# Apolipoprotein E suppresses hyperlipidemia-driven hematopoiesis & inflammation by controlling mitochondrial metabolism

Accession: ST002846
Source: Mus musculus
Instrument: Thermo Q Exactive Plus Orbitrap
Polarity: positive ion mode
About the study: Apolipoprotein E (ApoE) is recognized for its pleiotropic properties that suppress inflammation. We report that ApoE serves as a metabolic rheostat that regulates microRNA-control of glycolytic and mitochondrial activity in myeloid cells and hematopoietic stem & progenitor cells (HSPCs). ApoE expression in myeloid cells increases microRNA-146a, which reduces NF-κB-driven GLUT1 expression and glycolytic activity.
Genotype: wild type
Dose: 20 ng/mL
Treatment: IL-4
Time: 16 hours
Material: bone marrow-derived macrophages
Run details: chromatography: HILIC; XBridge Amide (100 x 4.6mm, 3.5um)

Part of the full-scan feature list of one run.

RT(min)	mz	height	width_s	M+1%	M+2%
10.11	162.0249	4.9e5	16	-	-
10.11	436.0802	3.2e5	11	-	-
10.11	244.0279	2.7e5	8	-	-
10.14	432.9797	7.6e5	33	-	-
10.14	772.9959	2.7e5	15	-	-
10.14	118.0610	2.6e5	10	-	-
10.14	872.9949	2.6e5	16	-	-
10.14	166.0169	1.8e5	18	-	-
10.16	229.0252	7.5e5	145	-	-
10.16	608.9902	3.9e5	26	-	-
10.16	351.2510	3.8e5	64	-	-
10.16	721.5173	3.6e5	20	-	-
10.16	90.9766	2.9e5	42	-	-
10.16	146.0853	2.2e5	15	-	-
10.19	693.5238	4.2e5	16	-	-
10.19	866.9773	3.8e5	20	-	-
10.19	173.0299	3.7e5	11	-	-
10.19	350.7548	3.5e5	64	-	-
10.19	354.0780	3.5e5	20	-	-
10.22	734.5267	5.4e5	16	-	-
10.22	463.0343	5.0e5	13	-	-
10.22	406.1318	4.2e5	15	-	-
10.22	62.4864	2.0e5	88	-	-
10.24	790.0408	1.3e6	13	-	-
10.24	80.9478	1.2e6	7	-	-
10.24	652.5237	5.0e5	10	-	-
10.24	161.0297	2.6e5	10	-	-
10.27	809.5213	5.1e5	8	-	-
10.27	775.5277	4.9e5	16	-	-
10.27	251.0327	2.6e5	29	-	-
10.30	694.0235	1.7e6	11	-	-
10.30	708.0382	1.7e6	13	25	-
10.30	612.0204	1.7e6	13	16	-
10.30	776.0258	1.3e6	13	-	-
10.30	872.0432	1.2e6	11	-	-
10.30	858.0292	8.2e5	13	-	-
10.30	269.0498	6.3e5	59	-	-
10.30	816.5279	5.3e5	13	-	-
10.30	727.5183	5.0e5	15	-	-
10.30	268.9662	4.7e5	10	-	-
10.30	105.0034	4.6e5	65	-	-
10.30	768.5192	4.0e5	15	-	-
10.30	268.9444	4.0e5	21	-	-
10.30	735.0272	3.8e5	11	-	-
10.30	186.9723	3.5e5	64	-	-
10.30	187.0167	2.5e5	15	-	-
10.33	365.1052	1.7e6	13	23	-
10.33	187.0237	6.2e5	86	-	-
10.33	447.1084	5.7e5	11	-	-
10.33	850.5215	3.8e5	10	-	-
10.33	350.9661	3.4e5	33	-	-
10.33	175.0454	3.1e5	13	-	-
10.33	790.9915	3.0e5	31	-	-
10.33	611.5217	2.5e5	11	-	-
10.33	207.1594	2.4e5	13	-	-
10.33	551.3312	2.2e5	36	-	-
10.33	62.9820	1.7e5	7	-	-
10.35	268.9747	8.4e5	142	-	-
10.35	268.8348	7.2e5	65	-	-
10.35	269.0263	5.1e5	16	-	-
10.35	148.0231	5.0e5	103	-	-
10.35	191.0293	3.2e5	7	-	-
10.35	76.0393	2.4e5	11	-	-
10.38	148.0345	8.9e5	13	-	-
10.38	394.0431	4.4e5	11	-	-
10.38	391.1214	4.1e5	7	-	-
10.38	213.0108	3.6e5	8	-	-
10.38	350.7519	3.3e5	11	-	-
10.38	529.1111	3.0e5	11	-	-
10.38	75.5556	2.3e5	42	-	-
10.41	274.0472	1.2e6	15	-	-
10.41	378.0686	1.1e6	20	-	-
10.41	104.0707	8.6e5	15	-	-
10.41	298.0636	8.1e5	16	-	-
10.41	312.0402	6.2e5	13	-	-
10.41	64.0100	5.7e5	34	-	-
10.41	722.5380	5.6e5	16	-	-
10.41	681.5361	5.5e5	18	-	-
10.41	230.0375	5.1e5	13	-	-
10.41	767.0636	4.0e5	13	-	-
10.41	792.0115	3.6e5	15	-	-
10.41	186.9757	3.6e5	8	-	-
10.41	371.0203	3.5e5	11	-	-
10.46	187.0897	6.8e5	20	-	-
10.46	642.0564	5.0e5	10	-	-
10.46	669.0075	3.7e5	15	-	-
10.49	681.0359	1.5e6	10	-	-
10.49	643.5580	9.8e5	11	-	-
10.49	432.9800	9.8e5	18	-	-
10.49	725.5602	9.2e5	15	-	-
10.49	710.0094	8.2e5	7	-	-
10.49	605.1000	8.1e5	10	-	-
10.49	553.1688	7.3e5	13	-	-
10.49	558.0308	6.8e5	15	-	-
10.49	232.0667	6.7e5	11	-	-
10.49	269.1610	6.7e5	20	-	-
10.49	64.0137	6.7e5	8	-	-
10.49	441.0941	6.5e5	10	-	-
10.49	628.0065	6.4e5	15	-	-
10.49	612.1484	6.2e5	10	-	-
10.49	449.6451	5.9e5	11	-	-
10.49	523.0972	5.8e5	11	-	-
10.49	640.5350	5.8e5	13	-	-
10.49	207.0142	5.3e5	15	-	-
10.49	701.1989	5.0e5	13	-	-
10.49	687.1016	4.8e5	8	-	-
10.49	408.6429	4.7e5	7	-	-
10.49	845.5400	4.6e5	13	-	-
10.49	848.5633	4.5e5	16	71	-
10.49	694.1493	4.2e5	15	-	-
10.49	751.0111	4.0e5	11	-	-
10.49	727.5835	3.4e5	8	-	-
10.49	604.5794	3.3e5	8	-	-
10.49	806.0623	3.2e5	8	-	-
10.49	522.5773	3.0e5	8	-	-
10.49	198.9745	2.8e5	16	-	-
10.49	171.0764	2.6e5	7	-	-
10.49	86.0964	2.5e5	21	-	-
10.49	160.0345	2.3e5	16	-	-
10.49	84.0444	2.2e5	13	-	-
10.52	640.0329	1.6e6	13	-	-
10.52	619.1966	1.4e6	11	-	-
10.52	804.0382	1.3e6	15	51	-
10.52	845.0355	1.1e6	10	-	-
10.52	207.2068	1.1e6	8	-	-
10.52	602.5569	9.6e5	16	108	-
10.52	854.1110	8.6e5	15	-	-
10.52	105.0387	8.1e5	36	-	-
10.52	684.5582	7.2e5	16	91	-
10.52	105.0322	7.0e5	15	-	-
10.52	599.0344	6.9e5	7	-	-
10.52	886.0418	6.7e5	8	-	-
10.52	530.1464	6.5e5	13	-	-
10.52	561.5555	6.3e5	15	-	-
10.52	221.0187	5.9e5	16	-	-
10.52	766.5610	5.3e5	13	-	-
10.52	436.0122	5.1e5	103	-	-
10.52	807.5637	5.0e5	15	-	-
10.52	520.5544	4.9e5	11	99	-
10.52	409.1617	2.7e5	13	-	-
10.52	517.0312	2.5e5	11	-	-
10.52	485.1007	2.4e5	8	-	-
10.54	763.5378	7.4e5	8	-	-
10.54	168.0995	6.2e5	15	-	-
10.54	252.9676	2.7e5	8	-	-
10.57	544.9845	2.6e5	13	-	-
10.57	425.2016	2.5e5	8	-	-
10.60	676.9963	1.7e6	8	67	-
10.60	245.0007	1.6e6	10	-	-
10.60	758.9994	1.5e6	8	65	-
10.60	396.0227	1.3e6	13	-	-
10.60	106.9965	1.3e6	147	-	-
10.60	432.9733	1.2e6	142	-	-
10.60	841.0023	8.5e5	10	81	-
10.60	204.0243	7.8e5	7	-	-
10.60	637.0030	7.7e5	8	-	-
10.60	719.0063	7.5e5	7	-	-
10.60	105.0324	6.8e5	51	-	-
10.60	560.0285	6.4e5	15	-	-
10.60	177.0136	6.1e5	10	-	-
10.60	104.9809	5.9e5	18	-	-
10.60	280.9980	5.8e5	8	-	-
10.60	146.0133	5.7e5	70	-	-
10.60	518.0152	5.3e5	78	-	-
10.60	198.9955	5.1e5	7	-	-
10.60	514.9755	5.1e5	24	-	-
10.60	642.0311	5.0e5	16	-	-
10.60	268.9707	4.6e5	16	-	-
10.60	250.1031	2.7e5	10	-	-
10.60	75.5564	2.5e5	7	-	-
10.60	609.4918	2.4e5	11	-	-
10.60	446.0502	2.2e5	15	-	-
10.60	64.0024	1.3e5	16	-	-
10.63	556.0085	1.5e6	38	-	-
10.63	232.0166	1.2e6	13	-	-
10.63	478.0263	1.0e6	11	-	-
10.63	514.9675	8.1e5	135	-	-
10.63	626.4855	7.6e5	42	-	-
10.63	269.1647	7.2e5	51	-	-
10.63	200.0408	5.6e5	21	-	-
10.63	680.5160	2.8e5	20	-	-
10.63	177.0249	2.8e5	10	-	-
10.65	314.0198	1.3e6	15	-	-
10.65	156.0768	4.6e5	20	-	-
10.65	854.9972	3.8e5	41	-	-
10.65	178.0589	3.1e5	16	-	-
10.65	656.9652	3.0e5	28	-	-
10.65	727.9989	2.7e5	10	-	-
10.68	724.0329	3.9e5	13	-	-
10.68	187.0181	2.4e5	18	-	-
10.71	64.0138	1.2e6	7	-	-
10.71	160.1332	8.5e5	13	-	-
10.71	64.0351	6.8e5	46	-	-
10.71	351.2497	3.2e5	46	-	-
10.71	266.9561	2.6e5	23	-	-
10.73	526.9881	1.7e6	39	-	-
10.73	884.5210	1.7e6	36	-	-
10.73	364.0462	3.3e5	18	-	-
10.73	539.9719	3.1e5	20	-	-
10.73	162.0502	2.5e5	42	-	-
